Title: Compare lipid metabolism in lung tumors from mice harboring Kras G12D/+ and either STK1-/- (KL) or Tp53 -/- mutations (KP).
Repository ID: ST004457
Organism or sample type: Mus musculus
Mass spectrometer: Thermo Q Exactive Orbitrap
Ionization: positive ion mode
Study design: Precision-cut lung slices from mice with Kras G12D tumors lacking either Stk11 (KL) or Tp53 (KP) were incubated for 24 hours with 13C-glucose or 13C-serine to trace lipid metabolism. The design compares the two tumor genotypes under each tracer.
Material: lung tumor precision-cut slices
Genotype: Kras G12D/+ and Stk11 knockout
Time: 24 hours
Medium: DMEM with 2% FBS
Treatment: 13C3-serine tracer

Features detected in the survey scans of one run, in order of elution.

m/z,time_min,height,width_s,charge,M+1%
990.745,12.65,7.2e5,4,-,-
711.496,12.65,6.7e5,4,-,-
848.616,12.65,5.9e6,5,1,48
1479.099,12.65,2.1e6,5,-,-
686.439,12.65,1.3e6,3,-,-
510.525,12.65,7.3e5,3,-,-
1501.085,12.65,6.8e5,5,-,-
762.646,12.66,2.7e6,3,-,-
689.514,12.66,2.3e6,5,1,41
910.822,12.66,1.4e6,12,-,-
1606.214,12.66,1.2e6,9,1,78
563.540,12.66,9.7e5,4,1,49
1516.203,12.66,9.4e5,10,-,-
1543.967,12.66,8.7e5,7,-,-
671.503,12.66,8.0e5,5,-,-
765.526,12.66,6.0e5,3,-,-
1342.928,12.67,4.7e6,4,1,99
1542.219,12.67,1.8e6,4,1,87
723.512,12.67,1.1e6,5,-,-
629.551,12.67,1.0e6,5,-,-
1340.885,12.67,9.1e5,6,-,-
1592.240,12.67,7.4e5,3,-,-
858.755,12.67,6.5e5,4,-,-
1528.112,12.68,3.2e6,9,-,-
846.638,12.68,2.7e6,6,1,59
1478.095,12.68,1.8e6,6,-,-
1608.230,12.68,1.8e6,5,1,84
1624.225,12.68,1.8e6,5,1,89
1566.178,12.68,1.7e6,6,-,-
1108.772,12.68,1.7e6,4,1,69
607.391,12.68,1.6e6,4,1,57
912.648,12.68,1.4e6,14,-,-
1536.137,12.68,9.7e5,15,1,72
895.758,12.68,9.3e5,17,-,-
613.555,12.68,8.2e5,5,-,-
867.684,12.68,7.4e5,6,-,-
690.618,12.68,6.4e5,7,-,-
798.541,12.69,3.2e6,6,1,54
524.540,12.69,2.2e6,6,1,38
1588.168,12.69,2.2e6,5,1,102
685.435,12.69,2.1e6,5,-,-
1480.109,12.69,1.6e6,5,-,-
1544.108,12.69,1.2e6,10,1,137
852.713,12.69,9.1e5,10,-,-
1536.189,12.69,7.2e5,5,-,-
936.750,12.69,7.1e5,11,-,-
1326.871,12.69,6.4e5,4,-,-
644.525,12.69,6.3e5,2,-,-
835.669,12.70,5.9e6,7,1,60
1559.218,12.70,5.7e6,6,1,38
1552.111,12.70,2.5e6,3,1,93
1546.120,12.70,1.7e6,8,1,105
781.619,12.70,1.0e6,5,-,-
1542.963,12.70,9.9e5,5,-,-
816.553,12.70,6.0e5,5,-,-
566.551,12.71,7.1e6,5,1,40
1508.199,12.71,4.8e6,6,1,105
1548.190,12.71,2.4e6,18,-,-
1533.160,12.71,9.0e5,4,-,-
1538.152,12.72,6.2e6,5,1,94
647.503,12.72,1.5e6,7,1,48
1464.136,12.72,1.4e6,4,1,112
1511.208,12.72,1.0e6,7,-,-
1570.120,12.72,7.6e5,3,-,-
1574.210,12.72,6.7e6,5,1,79
1482.182,12.72,3.6e6,8,1,79
1498.165,12.72,3.5e6,12,-,-
1134.788,12.72,2.6e6,7,1,60
615.498,12.72,2.3e6,13,-,-
1573.199,12.72,2.1e6,9,-,-
1521.232,12.72,7.9e5,6,1,131
1496.163,12.73,6.5e6,6,-,-
1558.214,12.73,6.5e6,8,-,-
665.514,12.73,4.6e6,6,1,43
1517.167,12.73,3.8e6,9,1,37
1577.220,12.73,1.0e6,3,-,-
911.826,12.73,9.4e5,15,-,-
1586.210,12.73,7.9e5,5,1,99
1529.115,12.74,3.1e6,9,1,100
1549.195,12.74,2.1e6,7,-,-
788.663,12.74,1.9e6,5,-,-
1548.251,12.74,1.4e6,8,-,-
1562.211,12.74,1.0e6,4,-,-
1545.167,12.74,1.0e6,5,-,-
642.582,12.74,6.2e5,9,-,-
1582.216,12.75,2.4e6,6,1,88
611.540,12.75,1.9e6,6,1,56
687.495,12.75,8.0e5,6,-,-
616.502,12.75,8.0e5,5,-,-
793.702,12.75,5.9e5,5,-,-
800.557,12.76,2.4e6,7,1,52
687.629,12.76,1.5e6,6,1,43
1508.132,12.76,1.3e6,4,-,-
620.525,12.76,1.0e6,4,-,-
1468.132,12.76,8.9e5,5,-,-
1603.238,12.76,6.6e5,12,-,-
1492.163,12.76,6.3e5,6,-,-
1504.111,12.77,5.8e6,5,1,95
820.586,12.77,5.6e6,6,1,56
1497.167,12.77,5.3e6,6,-,-
